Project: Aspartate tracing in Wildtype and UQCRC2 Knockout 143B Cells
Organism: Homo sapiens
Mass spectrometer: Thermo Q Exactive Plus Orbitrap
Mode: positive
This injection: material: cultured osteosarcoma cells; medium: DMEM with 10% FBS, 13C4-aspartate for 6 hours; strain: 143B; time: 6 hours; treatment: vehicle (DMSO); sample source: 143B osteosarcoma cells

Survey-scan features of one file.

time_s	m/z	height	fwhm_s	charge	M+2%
366	176.143	5.3e4	136	-	-
366	257.149	4.1e4	9	-	-
366	123.117	3.8e4	25	-	-
366	220.169	3.7e4	19	-	-
366	214.159	3.6e4	15	-	-
366	100.040	2.9e4	9	-	-
367	217.107	4.8e4	77	-	-
367	143.081	3.9e4	30	-	-
367	121.101	3.8e4	55	-	-
369	138.055	1.4e5	41	-	-
369	246.108	8.1e4	15	-	-
369	282.119	7.1e4	20	-	-
369	144.065	5.9e4	67	-	-
369	458.383	3.5e4	29	-	-
370	192.024	7.7e4	15	-	-
370	116.962	5.6e4	36	-	-
370	223.096	3.7e4	15	-	-
370	127.075	3.5e4	12	-	-
370	115.112	3.4e4	15	-	-
372	324.216	5.8e4	55	-	-
372	176.037	5.3e4	20	-	-
372	241.082	4.5e4	15	-	-
372	280.090	4.3e4	10	-	-
372	284.961	4.1e4	35	-	-
372	118.123	3.7e4	12	-	-
372	134.071	3.1e4	16	-	-
372	369.428	2.9e4	12	-	-
373	258.108	2.2e5	16	1	-
373	286.958	4.9e4	54	-	-
373	122.071	4.4e4	26	-	-
373	148.060	4.1e4	16	-	-
375	205.118	6.8e4	15	-	-
375	212.127	4.6e4	10	-	-
375	332.185	3.8e4	29	-	-
375	166.975	3.6e4	17	-	-
375	522.597	3.1e4	10	-	-
375	84.012	3.0e4	12	-	-
375	294.227	2.9e4	15	-	-
376	183.186	2.4e5	10	-	-
376	112.051	1.3e5	15	-	-
376	170.117	1.1e5	29	-	-
376	213.138	5.5e4	10	-	-
376	274.057	4.9e4	17	-	-
376	227.154	3.5e4	9	-	-
378	185.111	2.1e5	10	-	-
378	121.040	8.2e4	17	-	-
378	144.927	4.9e4	19	-	-
378	225.138	4.0e4	10	-	-
378	393.297	3.8e4	25	-	-
378	156.077	3.3e4	7	-	-
378	832.238	2.8e4	19	-	-
378	175.112	2.6e4	9	-	-
379	275.091	1.1e5	22	-	-
379	204.134	5.0e4	10	-	-
379	132.066	4.5e4	26	-	-
379	309.041	4.2e4	12	-	-
379	168.077	3.3e4	15	-	-
379	192.175	2.7e4	22	-	-
379	244.092	2.5e4	12	-	-
380	143.118	7.1e4	36	-	-
380	171.141	5.7e4	125	-	-
380	105.954	4.7e4	36	-	-
380	761.218	4.1e4	9	-	-
380	216.123	3.5e4	16	-	-
380	134.118	3.4e4	15	-	-
380	233.914	3.1e4	12	-	-
382	128.954	1.0e5	23	-	-
382	212.033	5.8e4	25	-	-
382	122.006	3.9e4	19	-	-
383	221.117	3.5e4	22	-	-
383	276.119	3.5e4	9	-	-
385	280.097	4.8e4	10	-	-
385	295.129	4.6e4	16	-	-
385	312.362	4.5e4	26	-	-
385	201.123	3.8e4	13	-	-
386	148.097	2.0e5	23	-	-
386	109.065	3.9e4	36	-	-
386	137.071	3.9e4	51	-	-
386	235.913	2.8e4	10	-	-
388	157.061	5.3e4	17	-	-
388	160.116	3.3e4	13	-	-
388	178.107	3.0e4	10	-	-
389	160.108	1.6e5	16	-	-
389	182.048	1.1e5	16	-	-
389	221.074	9.2e4	32	-	-
389	112.100	6.1e4	19	-	-
389	220.169	4.2e4	13	-	-
389	147.055	3.7e4	17	-	-
391	215.094	1.4e5	55	-	-
391	122.096	3.9e4	20	-	-
391	164.128	3.8e4	19	-	-
391	141.102	3.8e4	9	-	-
391	537.166	3.2e4	7	-	-
392	243.185	2.8e5	10	1	-
392	183.185	2.4e5	10	-	-
392	194.048	1.6e5	25	-	-
392	288.203	9.4e4	25	-	-
392	137.096	5.9e4	119	-	-
392	251.070	5.5e4	176	-	-
392	213.138	4.8e4	9	-	-
392	373.125	4.3e4	16	-	-
392	223.096	3.9e4	20	-	-
392	432.280	3.8e4	36	-	-
392	335.279	3.4e4	10	-	-
392	282.279	2.6e4	9	-	-
394	222.108	2.4e5	23	-	-
394	244.079	1.7e5	19	-	-
394	488.394	1.5e5	19	1	-
394	204.086	8.6e4	30	-	-
394	244.094	7.9e4	10	-	-
394	129.139	7.5e4	45	-	-
394	118.081	7.4e4	19	-	-
394	272.147	6.7e4	42	-	-
394	468.222	5.6e4	12	-	-
394	373.137	5.5e4	20	-	-
394	75.094	5.5e4	142	-	-
394	188.107	5.1e4	68	-	-
394	385.093	4.8e4	20	-	-
394	270.147	4.7e4	15	-	-
394	761.586	4.7e4	16	-	-
394	310.176	4.7e4	16	-	-
394	257.074	4.6e4	12	-	-
394	146.027	4.5e4	13	-	-
394	226.180	4.4e4	33	-	-
394	260.053	4.0e4	13	-	-
394	124.044	3.4e4	22	-	-
395	261.144	1.3e5	28	-	-
395	229.170	8.3e4	12	-	-
395	198.128	7.0e4	139	-	-
395	500.296	6.8e4	13	-	-
395	181.122	6.0e4	33	-	-
395	304.175	5.6e4	13	-	-
395	163.123	5.2e4	23	-	-
395	315.062	4.6e4	13	-	-
395	212.112	4.4e4	14	-	-
395	227.128	4.4e4	26	-	-
395	158.027	3.9e4	35	-	-
395	186.222	3.7e4	25	-	-
395	211.096	2.9e4	12	-	-
396	72.083	2.0e5	6	-	-
396	374.213	1.7e5	14	1	-
396	351.143	1.7e5	19	-	-
396	313.066	1.3e5	16	-	-
396	256.059	1.0e5	19	-	-
396	72.084	1.0e5	6	-	-
396	356.217	8.0e4	13	-	-
396	396.195	7.1e4	13	-	-
396	418.177	5.3e4	9	-	-
396	186.076	4.8e4	39	-	-
396	502.172	3.8e4	7	-	-
396	447.159	3.4e4	19	-	-
396	371.100	3.0e4	10	-	-
398	291.084	2.0e5	13	-	-
398	162.050	1.9e5	16	-	-
398	279.116	8.3e4	14	-	-
398	125.096	4.1e4	25	-	-
399	298.161	1.7e5	17	1	-
399	217.118	1.5e5	23	-	-
399	118.082	1.4e5	14	-	-
399	118.090	9.5e4	17	-	-
399	257.134	9.1e4	13	-	-
399	293.080	6.8e4	13	-	-
399	73.078	6.1e4	13	-	-
399	196.064	4.6e4	16	-	-
399	273.139	3.8e4	26	-	-
399	184.133	3.6e4	28	-	-
399	111.081	3.4e4	12	-	-
399	89.025	3.1e4	13	-	-
399	195.088	2.9e4	16	-	-
401	320.143	7.0e4	17	-	-
401	524.154	4.6e4	15	-	-
401	212.078	4.5e4	42	-	-
401	257.124	4.1e4	19	-	-
401	206.154	3.9e4	12	-	-
401	209.068	3.2e4	12	-	-
401	155.043	3.0e4	10	-	-
402	212.081	9.2e4	61	-	-
402	127.050	7.8e4	17	-	-
402	105.074	4.4e4	12	-	-
402	221.117	3.2e4	7	-	-
402	364.227	3.2e4	10	-	-
404	74.095	7.1e4	30	-	-
404	212.164	3.8e4	45	-	-
405	144.138	1.0e5	395	-	-
405	128.954	7.0e4	16	-	-
405	420.331	4.4e4	44	-	-
405	185.117	3.3e4	16	-	-
407	156.102	2.0e5	19	-	-
407	152.057	6.2e4	29	-	-
407	164.136	3.3e4	13	-	-
407	159.157	2.6e4	7	-	-
408	101.116	1.6e5	209	-	-
408	312.362	5.1e4	12	-	-
408	161.132	4.2e4	55	-	-
408	252.144	4.0e4	58	-	-
408	148.076	3.8e4	48	-	-
408	121.028	3.6e4	13	-	-
408	192.175	3.4e4	22	-	-
408	199.096	3.3e4	15	-	-
410	189.123	2.2e5	17	-	-
410	117.068	1.2e5	7	-	-
410	271.226	4.5e4	105	-	-
410	126.128	4.1e4	38	-	-
410	295.226	4.1e4	23	-	-
410	185.082	3.8e4	9	-	-
410	213.112	3.7e4	28	-	-
410	201.123	3.4e4	25	-	-
411	220.093	9.9e4	12	-	-
411	128.143	6.0e4	202	-	-
411	116.057	5.7e4	6	-	-
411	200.164	4.9e4	141	-	-
411	349.127	3.8e4	12	-	-
411	306.081	3.1e4	6	-	-
412	179.091	1.0e5	193	-	-
412	182.190	8.3e4	100	-	-
412	171.156	6.8e4	49	-	-
412	171.143	6.2e4	61	-	-
412	343.233	4.8e4	19	-	-
412	192.102	4.1e4	30	-	-
412	139.087	4.0e4	14	-	-
412	126.066	3.0e4	10	-	-
414	327.158	1.9e5	14	-	-
414	121.088	7.8e4	12	-	-
414	160.034	6.4e4	10	-	-
414	105.954	3.2e4	12	-	-
414	280.097	3.0e4	23	-	-
415	160.097	7.8e4	30	-	-
415	181.059	4.3e4	64	-	-
415	163.053	4.1e4	19	-	-
415	158.093	3.2e4	17	-	-
417	126.103	5.8e4	19	-	-
417	118.123	5.1e4	86	-	-
418	215.158	8.2e4	14	-	-
418	437.132	7.2e4	22	-	-
418	500.187	5.2e4	6	-	-
418	761.218	4.4e4	19	-	-
418	166.107	3.4e4	42	-	-
418	132.081	3.1e4	13	-	-
420	124.087	2.7e5	81	-	-
420	137.060	1.4e5	20	-	-
420	109.065	8.7e4	19	-	-
420	441.056	7.0e4	13	-	-
420	400.243	5.3e4	58	-	-
420	162.091	3.8e4	16	-	-
420	618.193	3.8e4	10	-	-
420	261.144	3.3e4	9	-	-
420	227.128	3.0e4	25	-	-
421	252.048	1.6e5	48	-	-
421	236.073	1.6e5	46	-	-
421	103.055	1.0e5	17	-	-
421	212.081	8.1e4	46	-	-
421	419.074	7.8e4	16	-	-
421	165.091	5.5e4	65	-	-
421	686.200	5.2e4	147	-	-
421	279.027	5.1e4	16	-	-
421	166.097	3.9e4	22	-	-
421	243.134	3.4e4	14	-	-
423	121.065	2.4e5	19	-	-
423	245.077	1.5e5	25	-	-
423	415.138	8.3e4	25	-	-
423	204.063	6.3e4	13	-	-
423	164.070	4.4e4	23	-	-
423	339.264	3.9e4	39	-	-
423	220.206	3.1e4	19	-	-
423	282.154	2.8e4	10	-	-
424	566.198	1.1e5	12	-	-
424	146.165	8.7e4	99	-	-
424	242.019	8.7e4	22	-	-
424	596.212	8.2e4	16	-	-
424	260.058	6.8e4	9	-	-
424	158.190	5.8e4	61	-	-
424	426.150	5.7e4	13	-	-
424	134.118	5.4e4	80	-	-
424	93.070	4.8e4	78	-	-
424	143.081	4.6e4	51	-	-
424	588.179	4.6e4	10	-	-
424	173.165	4.1e4	16	-	-
424	195.138	4.0e4	33	-	-
424	98.060	3.9e4	42	-	-
424	447.159	2.9e4	10	-	-
425	240.143	9.0e4	67	-	-
425	407.106	7.4e4	20	-	-
425	134.060	5.2e4	126	-	-
425	285.069	4.5e4	12	-	-
425	229.154	4.3e4	19	-	-
425	89.025	4.1e4	10	-	-
425	206.139	4.1e4	14	-	-
425	153.102	3.9e4	17	-	-
425	274.216	3.8e4	52	-	-
425	220.169	3.7e4	35	-	-
427	417.376	1.7e5	122	-	-
427	251.054	1.6e5	28	-	-
427	333.169	1.4e5	16	-	-
427	286.103	1.4e5	20	-	-
427	244.043	8.0e4	23	-	-
427	206.154	4.0e4	19	-	-
427	121.101	3.0e4	10	-	-
428	82.066	5.9e4	63	-	-
430	223.169	5.4e4	75	-	-
430	129.074	4.4e4	9	-	-
430	256.175	4.2e4	57	-	-
430	91.095	3.6e4	35	-	-
430	202.122	3.2e4	29	-	-
430	178.086	2.7e4	17	-	-
431	385.128	1.6e5	19	-	-
431	371.112	4.4e4	12	-	-
431	141.102	3.8e4	16	-	-
433	284.961	4.7e4	80	-	-
433	103.039	4.4e4	10	-	-
434	74.095	6.4e4	9	-	-
434	304.190	5.1e4	109	-	-
434	222.149	4.5e4	102	-	-
434	308.279	4.5e4	121	-	-
434	458.383	4.0e4	19	-	-
434	212.127	3.3e4	17	-	-
436	144.102	2.7e5	17	-	-
436	213.123	9.4e4	39	-	-
436	215.158	6.5e4	10	-	-
436	252.144	4.7e4	48	-	-
436	214.180	4.4e4	19	-	-
436	127.112	3.5e4	35	-	-
437	402.144	1.7e5	20	-	-
437	275.091	1.3e5	49	-	-
437	117.960	1.1e5	71	-	-
437	332.185	3.7e4	35	-	-
439	82.014	2.7e5	73	-	-
439	171.070	1.6e5	32	-	-
439	274.187	9.5e4	20	-	-
439	248.124	6.8e4	25	-	-
439	116.962	6.5e4	49	-	-
439	197.090	6.2e4	16	-	-
439	134.081	6.0e4	35	-	-
439	83.015	5.2e4	44	-	-
439	174.095	5.1e4	15	-	-
439	166.975	3.8e4	31	-	-
439	335.279	3.4e4	20	-	-
440	244.129	1.9e5	20	-	-
440	74.098	1.4e5	15	-	-
440	115.054	5.5e4	48	-	-
440	100.025	4.7e4	13	-	-
440	125.096	3.9e4	42	-	-
440	148.076	3.6e4	9	-	-
440	206.190	3.3e4	25	-	-
440	364.226	3.2e4	16	-	-
441	115.964	2.7e5	112	-	-
441	243.185	1.5e5	15	-	-
441	185.111	1.4e5	6	-	-
441	115.123	1.3e5	36	-	-
441	122.006	7.0e4	17	-	-
441	274.057	5.6e4	41	-	-
441	181.031	5.2e4	38	-	-
441	236.150	5.2e4	19	-	-
441	164.136	4.8e4	57	-	-
441	164.128	4.4e4	47	-	-
441	141.051	4.2e4	54	-	-
443	139.988	1.4e5	116	-	-
443	176.091	1.3e5	15	-	-
443	158.986	1.2e5	67	-	-
443	157.988	1.2e5	65	-	-
443	164.067	1.1e5	78	-	-
443	171.157	7.3e4	64	-	-
443	144.927	6.0e4	39	-	-
443	235.092	3.6e4	10	-	-
443	102.055	3.5e4	19	-	-
443	371.339	3.1e4	42	-	-
443	179.107	2.8e4	19	-	-
444	188.035	1.6e5	16	-	-
444	149.026	1.4e5	16	-	-
444	177.127	4.4e4	22	-	-
444	203.006	3.1e4	28	-	-
444	216.123	3.1e4	10	-	-
446	112.076	6.6e4	121	-	-
446	84.012	5.0e4	71	-	-
446	213.112	3.6e4	19	-	-
447	205.086	1.1e5	308	-	-
447	247.128	9.5e4	15	-	-
447	171.143	5.4e4	41	-	-
447	165.051	4.3e4	13	-	-
447	111.081	4.2e4	26	-	-
447	147.022	3.3e4	9	-	-
447	198.983	2.6e4	15	-	-
449	124.041	1.2e5	35	-	-
449	132.089	1.0e5	136	-	-
449	193.122	8.5e4	150	-	-
449	289.049	7.5e4	36	-	-
449	121.101	4.1e4	42	-	-
450	203.102	1.2e5	20	-	-
450	344.091	9.5e4	16	-	-
450	204.087	9.5e4	19	-	-
450	154.123	8.2e4	377	-	-
450	138.055	5.9e4	63	-	-
450	279.118	5.6e4	13	-	-
450	161.132	4.7e4	38	-	-
450	141.102	4.7e4	29	-	-
450	124.024	4.7e4	16	-	-
450	198.149	4.6e4	48	-	-
450	227.128	4.0e4	20	-	-
450	286.958	3.9e4	48	-	-
450	206.139	3.7e4	19	-	-
450	162.091	3.4e4	9	-	-
